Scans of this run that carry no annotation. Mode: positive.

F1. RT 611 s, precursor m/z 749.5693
m/z,Height
184.074,1.000
361.272,0.276
392.293,0.275
746.600,0.271
570.416,0.213
569.917,0.202
747.574,0.186
390.769,0.184
570.938,0.182
571.930,0.179
747.622,0.158
362.275,0.143
397.262,0.135
398.282,0.134
571.457,0.130
392.773,0.124
568.426,0.124
185.073,0.123
567.422,0.117
566.416,0.113
605.540,0.113
484.280,0.112

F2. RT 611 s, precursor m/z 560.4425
m/z,Height
378.291,1.000
378.792,0.543
557.444,0.318
245.159,0.284
341.237,0.265
379.294,0.259
557.948,0.256
558.446,0.207
415.274,0.144
223.051,0.143
359.247,0.131
323.224,0.116
379.796,0.092
254.161,0.074
131.001,0.074
380.285,0.069
112.030,0.065
387.292,0.045
341.305,0.038
360.255,0.037
246.161,0.034
149.009,0.032

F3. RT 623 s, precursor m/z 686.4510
m/z,Height
686.451,1.000
120.986,0.046
184.072,0.045
684.517,0.042
311.252,0.041
149.137,0.040
339.298,0.040
647.374,0.031
683.946,0.029
684.444,0.029

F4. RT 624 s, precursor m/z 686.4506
m/z,Height
686.449,1.000
184.073,0.093
641.438,0.033
138.053,0.026
334.267,0.026
339.286,0.025
683.928,0.023
684.496,0.021
369.353,0.020
149.137,0.020
432.320,0.019
684.557,0.019
133.087,0.018
164.012,0.018
683.432,0.017
630.711,0.016
351.191,0.015
299.265,0.014
644.466,0.013
521.474,0.012

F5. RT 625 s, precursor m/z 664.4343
m/z,Height
664.437,1.000
524.499,0.145
313.273,0.098
314.282,0.075
299.257,0.074
300.266,0.066
525.515,0.063
522.496,0.059
662.501,0.058
661.502,0.056
285.245,0.047
661.457,0.044
350.248,0.042
264.267,0.039
521.488,0.039
451.832,0.038
630.617,0.038
523.484,0.037
593.728,0.037
185.078,0.036
397.237,0.036
599.153,0.036

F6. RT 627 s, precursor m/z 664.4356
m/z,Height
664.438,1.000
299.259,0.047
524.503,0.030
661.529,0.026
661.947,0.025
133.090,0.020
662.445,0.018
661.499,0.017
522.497,0.016
551.343,0.015
618.728,0.015
139.030,0.014
313.272,0.014
525.510,0.013
656.711,0.013
523.484,0.013
558.797,0.013
350.253,0.012
518.796,0.012
337.223,0.012
610.623,0.012
662.933,0.012

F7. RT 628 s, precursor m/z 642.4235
m/z,Height
642.428,1.000
234.913,0.017
390.846,0.017
640.502,0.016
640.922,0.014
640.374,0.012
573.414,0.012
558.753,0.010
640.820,0.009

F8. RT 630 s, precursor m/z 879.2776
m/z,Height
471.104,1.000
473.102,0.664
472.109,0.240
172.116,0.233
474.107,0.185
286.036,0.058
475.095,0.050
288.038,0.044

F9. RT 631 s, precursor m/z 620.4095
m/z,Height
620.410,1.000
341.299,0.024
360.343,0.022
547.366,0.022
599.619,0.021
617.463,0.021
618.506,0.014
313.281,0.013
617.387,0.012
617.896,0.012

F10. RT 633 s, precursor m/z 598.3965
m/z,Height
598.398,1.000
413.330,0.054
221.143,0.050
512.211,0.042
596.403,0.031

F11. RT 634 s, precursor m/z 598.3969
m/z,Height
598.398,1.000
596.394,0.013
595.387,0.013
337.237,0.013
341.309,0.011
144.086,0.010
199.139,0.010
406.782,0.009
339.143,0.008
595.898,0.008
340.357,0.007
532.801,0.007
226.945,0.006
596.482,0.006
461.784,0.006
554.810,0.006
313.282,0.006
424.181,0.006

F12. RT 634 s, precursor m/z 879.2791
m/z,Height
471.106,1.000
473.102,0.681
472.108,0.343
172.116,0.177
474.105,0.152
475.099,0.096
286.038,0.061
116.053,0.057
268.024,0.037
184.070,0.037
288.034,0.032

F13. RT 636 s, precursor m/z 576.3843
m/z,Height
576.383,1.000
574.456,0.028
539.886,0.025
322.855,0.022
567.340,0.022
252.180,0.022
199.127,0.021
573.408,0.021
371.055,0.021
337.224,0.020
168.103,0.020
204.947,0.020
339.213,0.019
573.373,0.018
573.871,0.018
392.326,0.018
133.085,0.017
469.848,0.017
550.792,0.016
574.405,0.016
574.361,0.013

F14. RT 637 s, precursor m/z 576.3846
m/z,Height
576.383,1.000
221.145,0.011
573.370,0.010
573.881,0.007
262.116,0.007
358.273,0.007
381.284,0.007
574.402,0.007
392.802,0.006
560.775,0.006
405.224,0.006
133.083,0.005

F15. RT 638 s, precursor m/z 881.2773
m/z,Height
471.105,1.000
473.099,0.538
472.103,0.334
172.116,0.332
474.095,0.185
475.104,0.164
268.024,0.093
286.028,0.087
173.118,0.085
793.714,0.051
310.873,0.049
473.029,0.049
270.013,0.041
268.058,0.038
288.038,0.035
846.656,0.035
116.050,0.033
128.150,0.033

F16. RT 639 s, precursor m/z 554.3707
m/z,Height
554.372,1.000
551.359,0.041
551.639,0.031
390.765,0.027
552.342,0.025
522.061,0.021
508.833,0.020
374.118,0.018
479.879,0.018
116.050,0.017
337.219,0.017
311.213,0.017
356.849,0.017
551.950,0.017
552.635,0.016
551.860,0.015
506.810,0.015
133.082,0.015
543.377,0.013

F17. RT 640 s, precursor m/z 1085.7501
m/z,Height
1085.755,1.000
366.134,0.065
184.078,0.064
591.853,0.061
158.967,0.053
648.398,0.051
1045.473,0.038
870.596,0.036

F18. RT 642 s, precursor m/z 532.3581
m/z,Height
532.358,1.000
392.785,0.032
331.210,0.028
166.060,0.026
530.383,0.025
199.130,0.024
133.077,0.021
329.243,0.020
337.206,0.020
388.274,0.019
312.031,0.018
506.740,0.018
465.215,0.017
529.357,0.017
463.240,0.016
299.189,0.016
452.123,0.016
201.097,0.015
359.399,0.015
179.137,0.015
530.236,0.015
521.363,0.015

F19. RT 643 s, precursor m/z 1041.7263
m/z,Height
1041.730,1.000
457.306,0.046
1039.739,0.038

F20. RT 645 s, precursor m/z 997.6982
m/z,Height
997.702,1.000
994.734,0.049
703.504,0.033
570.402,0.029
686.449,0.028
353.238,0.027
683.453,0.024
643.452,0.023
995.671,0.023
496.355,0.023
560.373,0.022
691.531,0.021
712.498,0.021
335.216,0.020
863.488,0.020

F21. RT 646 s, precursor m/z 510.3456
m/z,Height
510.345,1.000
508.581,0.226
507.846,0.051
507.365,0.038
508.355,0.031
507.331,0.027
462.824,0.020
359.015,0.018
255.135,0.015
350.732,0.015
368.882,0.015
415.443,0.015
337.275,0.014
245.881,0.014
499.338,0.014
508.825,0.014
360.842,0.012
487.380,0.012
256.306,0.012
433.206,0.011
499.846,0.011
504.859,0.011

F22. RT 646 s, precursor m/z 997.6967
m/z,Height
997.698,1.000
995.672,0.073
995.729,0.072
993.753,0.043
669.442,0.042
607.516,0.039
471.111,0.038

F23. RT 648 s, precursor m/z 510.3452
m/z,Height
510.346,1.000
508.584,0.511
507.346,0.082
508.322,0.062
507.835,0.056
157.055,0.031
462.325,0.030
461.898,0.029
270.315,0.027
413.286,0.027
353.191,0.027
418.347,0.027
290.900,0.026
353.804,0.026
359.245,0.026
493.351,0.026
359.747,0.024
508.358,0.023
472.107,0.021
508.656,0.021
499.357,0.020
374.855,0.019

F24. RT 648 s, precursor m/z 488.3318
m/z,Height
488.334,1.000
399.897,0.035
341.730,0.034
459.845,0.033
323.230,0.028
355.255,0.024
485.311,0.022

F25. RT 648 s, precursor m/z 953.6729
m/z,Height
953.673,1.000
298.922,0.047
669.389,0.044
777.767,0.043
950.648,0.033

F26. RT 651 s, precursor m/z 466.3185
m/z,Height
466.318,1.000
116.052,0.055
464.375,0.043
463.299,0.037
345.190,0.036
242.282,0.035
349.236,0.034
177.112,0.033
463.313,0.031
463.807,0.028
172.114,0.028

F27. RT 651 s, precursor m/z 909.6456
m/z,Height
909.644,1.000
259.169,0.034
907.646,0.020
467.563,0.017

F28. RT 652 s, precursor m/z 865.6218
m/z,Height
865.619,1.000
184.074,0.055
862.536,0.042
167.985,0.039
186.135,0.038
735.453,0.036
848.637,0.036
297.242,0.035
97.103,0.034
621.391,0.034
603.541,0.033
734.558,0.033
862.671,0.027
226.947,0.026
471.137,0.025
149.134,0.023

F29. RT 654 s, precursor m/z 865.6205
m/z,Height
865.622,1.000
184.084,0.028
814.631,0.025
861.513,0.022
455.802,0.018
262.053,0.017
797.527,0.017
863.584,0.017
735.533,0.015
577.380,0.014
683.610,0.014
862.964,0.014
863.080,0.013
146.987,0.013
613.519,0.013
227.121,0.012
709.519,0.012
292.293,0.011

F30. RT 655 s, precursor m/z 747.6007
m/z,Height
184.074,1.000
185.074,0.217
745.600,0.177
744.589,0.141
605.545,0.135
392.290,0.096
743.565,0.083
679.448,0.062
125.002,0.060
186.087,0.054
563.499,0.053
167.978,0.049
208.011,0.049
606.554,0.046

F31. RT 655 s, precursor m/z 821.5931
m/z,Height
821.592,1.000
184.072,0.106
185.084,0.046
670.741,0.045
739.431,0.036
819.508,0.035

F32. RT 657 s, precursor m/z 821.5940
m/z,Height
821.596,1.000
639.500,0.033
184.075,0.029
146.980,0.026
262.051,0.020
552.523,0.019
818.614,0.018
819.799,0.016
459.328,0.015
498.337,0.015
664.423,0.015
818.578,0.014
697.470,0.013
637.518,0.012
283.028,0.012
266.039,0.011
582.738,0.011
820.026,0.011
763.505,0.011
753.576,0.010
705.486,0.010

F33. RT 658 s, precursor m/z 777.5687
m/z,Height
777.571,1.000
184.073,0.269
393.293,0.110
597.498,0.044
394.303,0.040
598.576,0.039
774.595,0.039
479.330,0.038
146.982,0.036
721.466,0.034
464.363,0.034
305.195,0.031
774.550,0.031
575.525,0.029
155.028,0.027
316.930,0.027
369.261,0.027
583.930,0.027
392.283,0.025
637.559,0.025
181.998,0.024
584.425,0.022

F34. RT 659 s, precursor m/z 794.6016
m/z,Height
409.330,1.000
410.331,0.285
413.268,0.154
184.072,0.117
794.597,0.066
411.332,0.060
406.320,0.036
259.177,0.035

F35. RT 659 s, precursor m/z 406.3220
m/z,Height
406.323,1.000
351.255,0.464
369.275,0.371
387.281,0.354
386.255,0.236
217.123,0.207
358.292,0.204
369.333,0.175
388.282,0.175
149.018,0.171
223.047,0.164
403.263,0.154
370.268,0.139

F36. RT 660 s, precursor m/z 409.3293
m/z,Height
409.330,1.000
406.816,0.049
406.324,0.041
301.150,0.037
407.322,0.035
353.266,0.031
366.660,0.031
130.998,0.029
387.282,0.027
406.382,0.022
186.806,0.021
371.169,0.013
149.016,0.013
351.259,0.013
369.264,0.013

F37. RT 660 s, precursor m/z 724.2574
m/z,Height
683.231,1.000
685.229,0.532
684.233,0.403
724.257,0.298
667.203,0.207
686.235,0.203
669.197,0.093
184.072,0.086
668.203,0.085
721.348,0.084
722.365,0.060
627.178,0.058
399.086,0.053
549.210,0.052
241.198,0.048
629.164,0.047
670.203,0.046
417.108,0.040
701.260,0.040
401.079,0.039
493.159,0.039
721.484,0.039

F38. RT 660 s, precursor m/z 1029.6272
m/z,Height
643.294,1.000
644.297,0.389
413.267,0.382
645.298,0.097
414.270,0.075
409.329,0.045
1029.634,0.032
646.298,0.031

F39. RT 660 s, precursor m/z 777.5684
m/z,Height
777.568,1.000
184.073,0.062
161.106,0.042
643.293,0.036
644.289,0.028
146.983,0.024
291.117,0.023
393.298,0.022
207.217,0.022
151.148,0.022
392.298,0.021
463.228,0.021
774.610,0.019
774.531,0.019
775.565,0.019
413.267,0.017
299.251,0.014
583.952,0.014

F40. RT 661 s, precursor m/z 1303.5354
m/z,Height
683.229,1.000
1303.547,0.606
685.232,0.402
684.233,0.281
643.293,0.248
686.233,0.194
685.473,0.118
644.298,0.117
689.476,0.110
1263.589,0.101
681.198,0.076
973.398,0.074
645.315,0.061
701.229,0.059
1266.651,0.055
645.279,0.051
686.435,0.049
687.493,0.046

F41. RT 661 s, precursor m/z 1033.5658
m/z,Height
413.265,1.000
643.290,0.950
644.295,0.633
414.267,0.248
1033.567,0.138
645.296,0.128
301.142,0.073
415.276,0.051
1030.632,0.034
646.304,0.032

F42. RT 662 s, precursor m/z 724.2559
m/z,Height
683.231,1.000
685.229,0.476
684.235,0.318
724.260,0.247
686.231,0.199
667.195,0.104
687.229,0.088
415.120,0.064
668.210,0.061
184.075,0.058
627.175,0.047
669.207,0.043
241.194,0.037
359.046,0.036
611.128,0.033
630.165,0.032
720.595,0.031
703.248,0.031
701.241,0.031

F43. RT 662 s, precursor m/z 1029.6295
m/z,Height
643.291,1.000
413.267,0.440
644.294,0.396
645.299,0.088
414.267,0.075
1029.637,0.031
646.308,0.030
661.305,0.030

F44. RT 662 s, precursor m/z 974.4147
m/z,Height
643.290,1.000
644.296,0.344
683.226,0.189
971.594,0.156
684.218,0.153
972.569,0.128
972.617,0.121
645.295,0.117
685.239,0.103
972.704,0.103
970.729,0.089
971.555,0.083
686.232,0.076
354.055,0.065
587.391,0.054
651.637,0.051
783.578,0.051
356.273,0.046
587.357,0.046
938.597,0.045
916.577,0.044

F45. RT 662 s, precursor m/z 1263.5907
m/z,Height
643.289,1.000
644.295,0.662
1263.581,0.368
645.305,0.251
461.282,0.066
763.210,0.066
648.544,0.047
645.392,0.046

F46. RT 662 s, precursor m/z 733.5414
m/z,Height
733.541,1.000
184.073,0.088
578.523,0.030
195.140,0.027
577.526,0.027
561.361,0.025
636.769,0.024
730.555,0.019
339.280,0.018
285.247,0.018
683.215,0.018
300.888,0.016
392.280,0.016

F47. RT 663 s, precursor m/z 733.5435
m/z,Height
733.544,1.000
184.074,0.143
577.509,0.028
300.880,0.025
730.557,0.020
578.518,0.019
577.607,0.019
335.246,0.019
536.763,0.016
638.732,0.016
180.187,0.015
294.319,0.015
416.270,0.015
551.501,0.013
627.184,0.013
729.600,0.012
683.175,0.012
107.084,0.011
185.075,0.011
268.273,0.011
301.881,0.011
308.285,0.011

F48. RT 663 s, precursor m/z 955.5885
m/z,Height
955.592,1.000
953.562,0.053
565.256,0.033
952.735,0.031
677.408,0.024
780.650,0.024
734.430,0.024
443.252,0.022
910.627,0.020
951.683,0.020
621.308,0.019
286.988,0.018
563.458,0.018
703.438,0.018
733.467,0.018
413.281,0.017

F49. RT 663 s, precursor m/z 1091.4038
m/z,Height
471.103,1.000
473.104,0.427
472.111,0.300
474.107,0.268
128.144,0.108
172.115,0.104
286.034,0.094
475.095,0.081
955.572,0.079
288.031,0.066
395.151,0.042
1088.695,0.040
268.027,0.033
466.509,0.030
466.542,0.030

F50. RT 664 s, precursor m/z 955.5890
m/z,Height
955.589,1.000
953.584,0.103
283.024,0.031
678.410,0.028
639.437,0.028
369.195,0.027
414.271,0.027
703.419,0.026
474.250,0.025
303.890,0.022
413.263,0.022
734.427,0.022
198.054,0.022
435.217,0.021
478.278,0.021
532.846,0.021
661.408,0.019
427.259,0.018
444.247,0.018
146.984,0.017
184.077,0.017
259.164,0.017

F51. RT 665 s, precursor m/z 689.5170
m/z,Height
689.518,1.000
184.073,0.082
325.267,0.043
339.282,0.042
550.534,0.042
364.247,0.033
155.025,0.031
551.499,0.031
167.141,0.029
390.276,0.029
343.191,0.028
285.237,0.025
687.321,0.022
686.441,0.021
313.277,0.021
547.511,0.021
264.273,0.020

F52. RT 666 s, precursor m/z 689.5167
m/z,Height
689.518,1.000
184.075,0.086
306.276,0.065
264.270,0.060
299.258,0.032
549.502,0.028
687.489,0.025
550.520,0.024
265.263,0.023
551.492,0.023
185.078,0.020
350.239,0.019
547.505,0.019
325.269,0.019
339.276,0.018
307.289,0.018
226.952,0.016
104.106,0.015
124.997,0.015
365.288,0.015
687.405,0.015
288.291,0.015

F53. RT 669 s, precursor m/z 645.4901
m/z,Height
645.492,1.000
642.917,0.032
116.053,0.025
643.415,0.022
322.888,0.021
471.105,0.019
382.882,0.018
559.413,0.018
172.117,0.016
498.809,0.016
460.803,0.014
432.855,0.012
642.437,0.012

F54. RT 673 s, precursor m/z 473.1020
m/z,Height
471.103,1.000
473.105,0.480
172.117,0.405
116.053,0.120
128.144,0.077
286.037,0.067
268.031,0.066
173.121,0.053
288.026,0.048

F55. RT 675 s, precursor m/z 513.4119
m/z,Height
513.408,1.000
471.105,0.109
473.105,0.087
398.387,0.083
240.924,0.080
172.118,0.067
422.824,0.061
510.434,0.053

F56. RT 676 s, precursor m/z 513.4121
m/z,Height
513.411,1.000
510.581,0.043
474.104,0.040
342.856,0.038
158.969,0.035
429.327,0.034
382.836,0.030
472.132,0.028
473.099,0.025
511.245,0.024

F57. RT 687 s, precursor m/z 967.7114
m/z,Height
967.714,1.000
965.699,0.458
655.503,0.160
653.488,0.126
687.493,0.119
685.457,0.109
963.683,0.109
683.445,0.090
333.210,0.087
829.555,0.087
557.316,0.086
807.647,0.081
964.701,0.077
441.289,0.064
631.494,0.063
657.487,0.063
335.215,0.060
901.545,0.059
673.500,0.057
965.408,0.057
654.492,0.056
655.451,0.056

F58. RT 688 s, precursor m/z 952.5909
m/z,Height
884.606,1.000
885.604,0.362
952.589,0.291
949.697,0.275
886.609,0.246
950.706,0.178
669.491,0.149
696.494,0.108
906.575,0.100
948.695,0.089
884.725,0.077
441.293,0.071
887.641,0.069
671.479,0.064
779.604,0.062
907.586,0.058
779.541,0.055
950.647,0.055
654.470,0.054

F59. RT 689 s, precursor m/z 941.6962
m/z,Height
939.592,1.000
941.701,0.149
629.466,0.034
661.400,0.034
938.769,0.033

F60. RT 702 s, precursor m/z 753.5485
m/z,Height
753.549,1.000
497.308,0.258
750.562,0.190
498.316,0.177
195.002,0.155
313.274,0.147
469.273,0.140
751.554,0.131
709.368,0.116
577.525,0.107
164.011,0.103
711.393,0.100
184.073,0.097
123.117,0.094
475.329,0.089
341.268,0.086
120.968,0.082
389.309,0.079
239.238,0.072
693.994,0.070
314.275,0.069
738.747,0.069

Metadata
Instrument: maXis
Preparation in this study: Tooth scrapings extracted with 2:1:1 methanol-acetonitrile-water, sonicated, dried, redissolved in 80% methanol; UPLC Kinetex C18, maXis Q-TOF, positive ESI, m/z 50-2000, data-dependent MS/MS.
This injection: clinical group: chronic periodontitis; time: baseline (visit 1); method: C18 reversed-phase UPLC, maXis Q-TOF, positive ESI
Title: Periodontitis
MassIVE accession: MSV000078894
